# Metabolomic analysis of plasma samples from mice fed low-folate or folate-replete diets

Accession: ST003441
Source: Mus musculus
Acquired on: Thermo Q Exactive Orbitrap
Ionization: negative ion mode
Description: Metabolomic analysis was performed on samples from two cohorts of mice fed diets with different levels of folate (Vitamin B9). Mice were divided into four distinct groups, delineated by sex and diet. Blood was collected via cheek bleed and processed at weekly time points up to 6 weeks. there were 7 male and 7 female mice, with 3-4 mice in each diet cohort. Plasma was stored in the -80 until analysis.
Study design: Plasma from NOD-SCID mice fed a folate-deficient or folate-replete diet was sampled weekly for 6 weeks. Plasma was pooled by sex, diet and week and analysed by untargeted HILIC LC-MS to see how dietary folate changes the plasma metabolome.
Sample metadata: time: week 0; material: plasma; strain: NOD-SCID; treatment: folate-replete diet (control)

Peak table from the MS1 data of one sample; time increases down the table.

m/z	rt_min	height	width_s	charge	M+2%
291.132	9.28	4.7e4	9	-	-
351.070	9.28	4.2e4	10	-	-
180.067	9.28	3.5e4	13	-	-
481.165	9.30	3.2e5	7	1	-
109.041	9.30	3.2e5	13	-	-
356.150	9.30	2.7e5	12	-	-
125.036	9.30	2.2e5	13	-	-
189.077	9.30	1.9e5	10	-	-
187.073	9.30	1.3e5	10	-	-
276.064	9.30	1.3e5	8	-	-
459.171	9.30	1.1e5	7	1	-
503.147	9.30	9.7e4	9	-	-
183.018	9.30	9.6e4	12	-	-
217.072	9.30	8.3e4	20	-	-
649.218	9.30	7.7e4	5	-	-
101.072	9.30	6.8e4	8	-	-
95.976	9.30	6.4e4	7	-	-
524.202	9.30	5.7e4	6	-	-
239.060	9.30	4.3e4	48	-	-
697.113	9.30	4.3e4	6	-	-
242.104	9.30	3.7e4	21	-	-
171.078	9.30	3.2e4	14	-	-
382.049	9.31	3.6e5	12	-	-
321.081	9.31	2.2e5	16	-	-
397.006	9.31	1.2e5	8	-	-
529.059	9.31	9.6e4	9	-	-
166.018	9.31	7.4e4	10	-	-
123.970	9.31	7.2e4	6	-	-
475.148	9.31	7.0e4	6	-	-
628.164	9.31	6.6e4	7	-	-
364.038	9.31	6.5e4	8	-	-
378.995	9.31	6.0e4	12	-	-
329.079	9.31	5.5e4	8	-	-
201.041	9.31	4.9e4	23	-	-
84.046	9.31	3.9e4	7	-	-
82.030	9.31	3.3e4	15	-	-
125.900	9.33	3.6e5	35	-	-
145.057	9.33	3.4e5	8	-	-
309.110	9.33	3.2e5	12	-	-
79.957	9.33	3.0e5	6	-	-
145.098	9.33	3.0e5	12	-	-
286.061	9.33	2.5e5	9	-	-
142.999	9.33	2.2e5	14	-	-
460.111	9.33	2.2e5	8	-	-
221.801	9.33	1.7e5	69	-	-
432.131	9.33	1.5e5	7	-	-
145.108	9.33	1.2e5	8	-	-
202.073	9.33	9.1e4	12	-	-
337.090	9.33	7.5e4	9	-	-
458.127	9.33	6.5e4	5	-	-
201.020	9.33	6.4e4	16	-	-
436.114	9.33	5.5e4	7	-	-
213.077	9.33	5.3e4	47	-	-
199.062	9.33	3.5e4	14	-	-
145.070	9.35	1.2e5	13	-	-
308.033	9.35	1.2e5	10	-	-
319.079	9.35	8.7e4	9	-	-
176.029	9.35	6.9e4	17	-	-
514.103	9.35	6.1e4	8	-	-
355.126	9.35	5.9e4	10	-	-
110.025	9.35	5.7e4	29	-	-
633.178	9.35	4.4e4	17	-	-
241.145	9.35	3.2e4	71	-	-
173.010	9.37	1.8e5	16	-	-
124.014	9.37	1.5e5	14	-	-
238.109	9.37	1.3e5	102	-	-
482.093	9.37	1.1e5	14	-	-
487.179	9.37	9.1e4	13	-	-
438.116	9.37	8.4e4	8	-	-
607.108	9.37	7.7e4	10	-	-
127.007	9.37	6.5e4	17	-	-
270.077	9.37	5.7e4	10	-	-
460.026	9.37	5.3e4	10	-	-
454.093	9.37	5.2e4	6	-	-
336.100	9.37	5.2e4	22	-	-
124.021	9.37	5.1e4	14	-	-
455.030	9.37	5.0e4	6	-	-
434.125	9.37	4.9e4	8	-	-
164.072	9.37	4.7e4	48	-	-
168.016	9.37	3.2e4	9	-	-
439.056	9.39	2.3e5	13	-	-
492.121	9.39	7.0e4	9	-	-
480.140	9.39	6.4e4	8	-	-
586.053	9.39	6.2e4	10	-	-
408.045	9.39	6.0e4	15	-	-
280.237	9.39	5.0e4	51	-	-
508.005	9.39	5.0e4	19	-	-
821.578	9.39	4.9e4	27	-	-
398.004	9.39	4.2e4	13	-	-
136.041	9.39	3.9e4	81	-	-
564.060	9.39	3.4e4	10	-	-
236.174	9.39	3.1e4	10	-	-
486.023	9.41	1.7e5	12	1	-
212.835	9.41	1.7e5	76	-	-
316.035	9.41	7.7e4	12	-	-
417.062	9.41	7.4e4	8	-	-
411.985	9.41	7.2e4	10	-	-
357.940	9.41	5.9e4	20	-	-
203.057	9.41	5.8e4	59	-	-
308.025	9.41	4.7e4	8	-	-
193.072	9.41	3.4e4	18	-	-
521.034	9.43	2.0e5	10	-	-
239.141	9.43	1.2e5	188	-	-
314.041	9.43	1.1e5	20	-	-
311.110	9.43	9.8e4	13	-	-
646.050	9.43	6.8e4	9	-	-
218.068	9.43	6.8e4	10	-	-
433.040	9.43	4.1e4	7	-	-
580.973	9.43	3.8e4	12	-	-
894.591	9.43	3.6e4	23	-	-
499.052	9.45	1.8e5	9	-	-
124.046	9.45	1.2e5	6	-	-
396.007	9.45	1.1e5	10	-	-
124.000	9.45	8.7e4	19	-	-
251.018	9.45	7.5e4	12	-	-
624.069	9.45	5.6e4	7	-	-
771.067	9.45	5.3e4	7	-	-
286.979	9.47	2.0e5	15	-	-
543.017	9.47	1.5e5	8	-	-
564.999	9.47	1.1e5	13	-	-
485.026	9.47	4.9e4	9	-	-
461.159	9.47	3.7e4	18	-	-
793.048	9.47	3.5e4	8	-	-
558.989	9.47	3.3e4	9	-	-
281.151	9.47	3.3e4	173	-	-
749.087	9.47	3.1e4	6	-	-
341.110	9.49	3.0e5	13	1	-
418.002	9.49	2.8e5	13	-	-
113.036	9.49	2.1e5	18	-	-
125.005	9.49	1.9e5	18	-	-
479.925	9.49	8.8e4	12	-	-
216.831	9.49	8.7e4	29	-	-
123.972	9.49	8.4e4	13	-	-
200.015	9.49	7.0e4	12	-	-
199.008	9.49	6.4e4	14	-	-
124.023	9.49	5.4e4	13	-	-
433.976	9.49	4.9e4	13	-	-
123.995	9.49	4.8e4	14	-	-
419.997	9.49	4.5e4	9	-	-
396.019	9.49	4.3e4	9	-	-
95.025	9.49	4.3e4	33	-	-
122.033	9.49	4.3e4	44	-	-
288.975	9.49	4.1e4	8	-	-
523.030	9.49	3.8e4	9	-	-
257.078	9.49	3.4e4	12	-	-
213.187	9.49	3.3e4	32	-	-
214.833	9.51	1.7e5	88	-	-
370.028	9.51	1.4e5	9	-	-
392.010	9.51	9.8e4	13	-	-
419.958	9.51	8.4e4	14	-	-
187.098	9.51	5.2e4	55	-	-
121.066	9.51	5.0e4	13	-	-
844.576	9.51	4.2e4	52	1	-
377.087	9.51	3.8e4	19	-	-
585.127	9.51	3.1e4	6	-	-
115.004	9.53	1.7e5	18	-	-
173.046	9.53	1.6e5	49	-	-
401.947	9.53	1.2e5	13	-	-
122.003	9.53	1.1e5	14	-	-
298.973	9.53	1.1e5	13	-	-
299.970	9.53	9.6e4	22	-	-
165.056	9.53	8.1e4	18	-	-
119.050	9.53	7.0e4	11	-	-
244.083	9.53	3.5e4	9	-	-
531.905	9.53	3.1e4	8	-	-
124.004	9.55	2.2e5	8	-	-
278.043	9.55	1.8e5	12	-	-
310.997	9.55	7.8e4	11	-	-
305.012	9.55	6.8e4	12	-	-
266.995	9.55	6.0e4	20	-	-
299.098	9.55	5.9e4	25	-	-
135.046	9.55	5.8e4	305	-	-
193.036	9.55	5.4e4	28	-	-
293.082	9.55	5.2e4	11	-	-
266.089	9.55	5.0e4	18	-	-
376.969	9.55	4.9e4	13	-	-
170.119	9.55	4.8e4	110	-	-
242.962	9.55	3.4e4	16	-	-
425.041	9.55	3.3e4	8	-	-
453.928	9.57	1.4e5	15	1	16
206.011	9.57	7.9e4	14	-	-
329.125	9.57	7.7e4	83	-	-
313.052	9.57	7.4e4	13	-	-
193.051	9.57	6.1e4	13	-	-
218.011	9.57	5.4e4	20	-	-
153.029	9.57	4.8e4	15	-	-
405.919	9.57	3.8e4	11	-	-
229.972	9.57	3.7e4	9	-	-
409.100	9.57	3.3e4	13	-	-
261.110	9.57	3.1e4	14	-	-
164.000	9.59	1.4e5	16	-	-
301.060	9.59	4.8e4	16	-	-
172.993	9.59	4.1e4	64	-	-
435.918	9.59	3.7e4	11	-	-
496.955	9.59	3.4e4	9	-	-
137.987	9.59	3.1e4	15	-	-
222.044	9.61	1.5e5	11	-	-
145.051	9.61	1.4e5	15	-	-
202.120	9.61	8.9e4	15	-	-
269.965	9.61	6.3e4	9	-	-
